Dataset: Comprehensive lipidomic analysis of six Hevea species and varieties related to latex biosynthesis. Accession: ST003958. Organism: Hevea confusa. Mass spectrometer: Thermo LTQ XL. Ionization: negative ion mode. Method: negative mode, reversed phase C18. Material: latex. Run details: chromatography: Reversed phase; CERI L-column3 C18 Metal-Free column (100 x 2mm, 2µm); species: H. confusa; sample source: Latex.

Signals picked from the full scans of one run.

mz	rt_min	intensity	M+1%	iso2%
543.0	5.41	7.3e3	-	-
250.1	5.41	2.9e3	-	-
1262.7	5.43	2.5e3	-	-
544.1	5.47	2.6e3	-	-
233.2	5.53	8.1e3	-	-
425.1	5.53	2.5e3	-	-
880.4	5.58	2.1e3	-	-
501.1	5.59	6.6e3	-	-
502.1	5.76	2.8e3	-	-
1122.3	5.79	3.1e3	-	-
543.1	5.83	8.2e3	-	-
250.2	5.85	1.9e3	-	-
387.0	5.99	2.0e3	-	-
642.1	6.10	4.2e3	-	-
543.1	6.16	8.1e3	-	-
311.2	6.18	2.7e3	-	-
1262.7	6.19	2.4e3	-	-
1122.3	6.26	2.8e3	-	-
250.2	6.26	2.6e3	-	-
641.1	6.34	1.4e4	-	-
593.2	6.51	2.9e3	-	-
1106.1	6.52	2.5e3	-	-
1163.1	6.60	2.0e3	-	-
1146.0	6.64	2.7e3	-	-
880.4	6.67	1.8e3	-	-
1262.7	6.76	2.6e3	-	-
425.1	6.79	2.9e3	-	-
250.1	6.84	2.4e3	-	-
642.1	6.90	4.1e3	-	-
387.0	6.95	2.8e3	-	-
425.1	7.03	3.9e3	-	-
1262.7	7.03	2.6e3	-	-
544.0	7.13	2.3e3	-	-
643.1	7.17	2.4e3	-	-
502.1	7.18	4.8e3	-	-
593.2	7.24	4.1e3	-	-
544.1	7.29	2.5e3	-	-
1129.3	7.32	7.6e3	-	-
250.1	7.51	2.0e3	-	-
594.2	7.62	2.1e3	-	-
